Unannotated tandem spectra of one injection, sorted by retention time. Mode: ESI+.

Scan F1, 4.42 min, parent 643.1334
  {641.3184, 72}
  {640.2797, 95}
  {337.1073, 215}
  {335.0638, 75}
  {334.0643, 191}
  {333.0634, 999}

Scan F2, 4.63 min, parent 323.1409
  {176.1072, 72}
  {158.0597, 239}
  {147.0609, 55}
  {146.0593, 127}
  {132.0508, 44}
  {131.0506, 999}
  {130.0668, 71}
  {103.0561, 118}

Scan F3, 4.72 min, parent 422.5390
  {297.9926, 449}
  {291.9435, 332}
  {167.0215, 476}
  {164.0738, 359}
  {149.0096, 999}
  {131.0011, 808}
  {119.0010, 371}

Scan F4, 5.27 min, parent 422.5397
  {167.0237, 382}
  {149.0123, 999}
  {131.0027, 666}

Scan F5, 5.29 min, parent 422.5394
  {292.9229, 151}
  {167.0226, 552}
  {149.0155, 999}
  {131.0017, 715}
  {98.9822, 173}

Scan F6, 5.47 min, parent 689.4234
  {689.4240, 84}
  {672.4152, 50}
  {671.4135, 106}
  {654.4059, 59}
  {653.4001, 155}
  {636.3997, 24}
  {635.3937, 84}
  {509.3599, 41}
  {491.3448, 50}
  {474.3463, 36}
  {473.3369, 84}
  {456.3314, 67}
  {455.3275, 238}
  {437.3193, 68}
  {427.3294, 54}
  {426.3214, 319}
  {425.3178, 999}
  {359.3003, 23}
  {347.3069, 48}
  {330.2820, 68}
  {329.2751, 21}
  {328.2630, 32}
  {259.2064, 35}
  {241.1954, 37}
  {176.1520, 33}
  {175.1505, 98}
  {157.1016, 22}
  {150.0936, 46}

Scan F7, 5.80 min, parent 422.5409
  {415.9796, 284}
  {167.0217, 581}
  {150.0186, 220}
  {149.0132, 999}
  {131.0012, 752}

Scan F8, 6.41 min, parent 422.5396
  {415.9669, 243}
  {393.9771, 254}
  {167.0246, 659}
  {149.0134, 999}
  {131.0023, 725}
  {112.9912, 234}
  {108.0459, 459}

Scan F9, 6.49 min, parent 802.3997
  {802.4017, 59}
  {784.3889, 38}
  {766.3791, 55}
  {640.3473, 36}
  {622.3347, 30}
  {605.3281, 43}
  {604.3278, 98}
  {587.3195, 61}
  {586.3159, 163}
  {568.3045, 32}
  {558.3131, 62}
  {557.3087, 350}
  {556.3051, 999}
  {539.2994, 65}
  {538.2928, 211}
  {478.2927, 50}
  {350.1440, 51}
  {339.2805, 38}
  {338.2785, 225}
  {337.2750, 876}
  {294.0749, 80}
  {220.0377, 99}
  {206.1034, 48}
  {188.0924, 83}
  {170.0820, 47}
  {152.0712, 136}
  {140.0710, 80}
  {122.0616, 46}

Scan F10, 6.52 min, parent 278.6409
  {228.9818, 190}
  {217.9893, 81}
  {216.9814, 228}
  {210.9689, 203}
  {198.9699, 422}
  {190.9641, 147}
  {185.0764, 87}
  {184.0748, 999}
  {180.9565, 297}
  {172.9521, 191}
  {162.9461, 112}
  {154.9418, 249}
  {149.0087, 152}
  {139.0309, 227}
  {136.9341, 227}
  {131.0006, 264}
  {128.9820, 73}
  {125.0019, 341}
  {112.9900, 152}
  {104.1082, 460}
  {98.9831, 73}
  {86.0988, 196}

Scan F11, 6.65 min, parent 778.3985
  {778.3992, 67}
  {760.3895, 39}
  {742.3737, 68}
  {616.3495, 34}
  {581.3271, 35}
  {580.3250, 100}
  {563.3148, 53}
  {562.3177, 141}
  {544.3064, 34}
  {534.3110, 55}
  {533.3090, 316}
  {532.3049, 999}
  {515.3000, 56}
  {514.2951, 195}
  {454.2964, 52}
  {437.2002, 43}
  {350.1465, 53}
  {315.2809, 28}
  {314.2786, 187}
  {313.2752, 876}
  {294.0750, 80}
  {220.0394, 62}
  {188.0926, 70}
  {170.0822, 54}
  {152.0710, 127}
  {140.0715, 83}
  {134.0610, 40}
  {122.0625, 41}

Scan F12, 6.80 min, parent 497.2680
  {495.3200, 120}
  {474.2019, 178}
  {473.1975, 487}
  {458.2405, 141}
  {457.2360, 999}
  {455.1838, 65}
  {439.2232, 163}
  {377.2668, 52}
  {337.2748, 369}
  {337.2058, 78}
  {228.9762, 77}
  {195.0012, 63}
  {184.0744, 91}
  {172.9535, 58}

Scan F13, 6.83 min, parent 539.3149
  {539.3155, 82}
  {510.2795, 25}
  {509.7781, 47}
  {503.3341, 34}
  {502.3309, 108}
  {502.2632, 26}
  {499.2148, 20}
  {484.2536, 160}
  {483.2500, 999}
  {474.2030, 21}
  {473.1982, 85}
  {439.2232, 23}
  {338.2790, 28}
  {337.2760, 151}
  {337.2068, 58}
  {240.1004, 27}
  {184.0748, 58}
  {146.9828, 154}
  {104.1081, 408}
  {86.0976, 36}

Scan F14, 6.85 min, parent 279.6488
  {258.0432, 45}
  {244.0284, 40}
  {240.0991, 61}
  {228.9795, 96}
  {216.9790, 318}
  {210.9671, 86}
  {198.9696, 300}
  {190.9638, 173}
  {185.0756, 39}
  {184.0744, 999}
  {180.9579, 174}
  {172.9542, 130}
  {167.0260, 61}
  {163.0188, 47}
  {162.9480, 122}
  {158.0409, 40}
  {154.9436, 179}
  {149.0135, 128}
  {139.0320, 117}
  {136.9315, 185}
  {133.0658, 127}
  {131.0030, 165}
  {125.0009, 212}
  {118.9208, 64}
  {112.9914, 160}
  {104.1081, 403}
  {86.0983, 113}
  {81.0714, 41}

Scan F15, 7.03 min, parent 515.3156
  {515.3152, 73}
  {486.2830, 29}
  {485.7802, 47}
  {479.3356, 31}
  {478.3313, 117}
  {478.2632, 32}
  {460.2538, 151}
  {459.2508, 999}
  {449.2018, 26}
  {415.2254, 26}
  {314.2791, 37}
  {313.2759, 247}
  {240.1016, 23}
  {216.9808, 25}
  {184.0749, 54}
  {146.9828, 141}
  {104.1082, 400}
  {86.0979, 53}

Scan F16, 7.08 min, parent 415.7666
  {353.2018, 227}
  {349.2285, 130}
  {335.1898, 378}
  {331.2206, 261}
  {296.0614, 176}
  {277.1508, 221}
  {254.9978, 192}
  {240.0995, 269}
  {228.9827, 234}
  {226.0194, 138}
  {216.9779, 146}
  {210.9684, 247}
  {184.0767, 999}
  {172.9540, 122}
  {167.0444, 221}
  {158.0387, 197}
  {149.0073, 255}
  {133.0678, 122}
  {104.1063, 416}

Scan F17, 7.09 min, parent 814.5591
  {523.2349, 22}
  {520.3275, 40}
  {519.3276, 253}
  {518.3233, 999}
  {460.2542, 108}
  {459.2502, 407}
  {104.1079, 147}

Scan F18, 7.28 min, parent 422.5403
  {369.1865, 267}
  {351.1864, 320}
  {167.0226, 637}
  {149.0122, 999}
  {131.0024, 586}

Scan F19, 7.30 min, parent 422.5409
  {321.1441, 250}
  {167.0216, 257}
  {149.0134, 999}
  {131.0038, 470}
  {121.1023, 190}

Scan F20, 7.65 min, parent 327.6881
  {296.0617, 82}
  {282.1701, 71}
  {258.0423, 109}
  {246.9900, 75}
  {244.0272, 82}
  {228.9793, 124}
  {216.9813, 132}
  {210.9691, 140}
  {198.9690, 135}
  {190.9652, 74}
  {184.0754, 999}
  {180.9568, 75}
  {167.0448, 124}
  {163.0171, 99}
  {162.9483, 141}
  {158.0411, 136}
  {149.0132, 157}
  {139.0338, 74}
  {131.0016, 136}
  {124.9968, 76}
  {112.9928, 198}
  {104.1088, 425}
  {86.0989, 87}

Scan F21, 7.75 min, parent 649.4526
  {649.4509, 999}
  {347.2739, 37}
  {346.2744, 101}
  {338.1102, 51}
  {337.1093, 95}

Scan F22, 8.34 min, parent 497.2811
  {497.2810, 999}
  {495.3096, 85}
  {442.2203, 88}
  {441.2156, 246}
  {364.1798, 38}
  {308.1163, 26}
  {184.0752, 208}
  {104.1092, 29}

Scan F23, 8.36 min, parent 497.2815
  {497.2799, 999}
  {495.3501, 46}
  {494.5724, 71}
  {442.2225, 130}
  {441.2179, 213}
  {331.2134, 45}
  {184.0741, 280}

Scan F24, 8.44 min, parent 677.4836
  {677.4823, 999}
  {365.1349, 22}
  {337.1043, 12}
  {184.0716, 24}
  {170.9850, 16}
  {133.0882, 12}

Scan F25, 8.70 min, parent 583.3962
  {583.3949, 999}
  {558.0195, 39}
  {447.2934, 39}
  {389.2477, 50}
  {117.0925, 32}

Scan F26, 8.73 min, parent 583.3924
  {583.3949, 999}

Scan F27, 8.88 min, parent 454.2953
  {454.2955, 999}
  {152.0718, 281}

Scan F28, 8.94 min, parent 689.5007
  {689.4985, 999}
  {687.4823, 202}
  {365.1064, 42}
  {337.2323, 54}
  {335.2204, 44}

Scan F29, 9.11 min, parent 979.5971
  {979.5979, 999}
  {817.5599, 15}
  {699.3516, 26}
  {683.3598, 30}
  {337.2798, 15}
  {261.2208, 18}

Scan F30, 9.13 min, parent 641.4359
  {641.4352, 999}
  {505.3427, 48}
  {448.2966, 36}
  {447.2916, 31}
  {389.2536, 41}
  {371.2406, 47}

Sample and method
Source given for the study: food fermentation metagenome
Mass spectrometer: maXis
Study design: Untargeted LC-MS/MS metabolomics of commercial and homemade fermented beverages and related liquid foods (beer, wine, kombucha, spirits, kefir and others) from the Global FoodOmics project. Samples differ by product type and there is no experimental intervention.
Preparation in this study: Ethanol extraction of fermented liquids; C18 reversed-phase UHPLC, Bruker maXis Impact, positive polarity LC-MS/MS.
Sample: method: C18 RP-UHPLC, positive mode, maXis Impact; food ontology: grain_fermented; material: Grain_mixture_only_brewing; setting: beverage; extract: ethanol
Study: GFOP - Food - Plate3 fermentedLQ
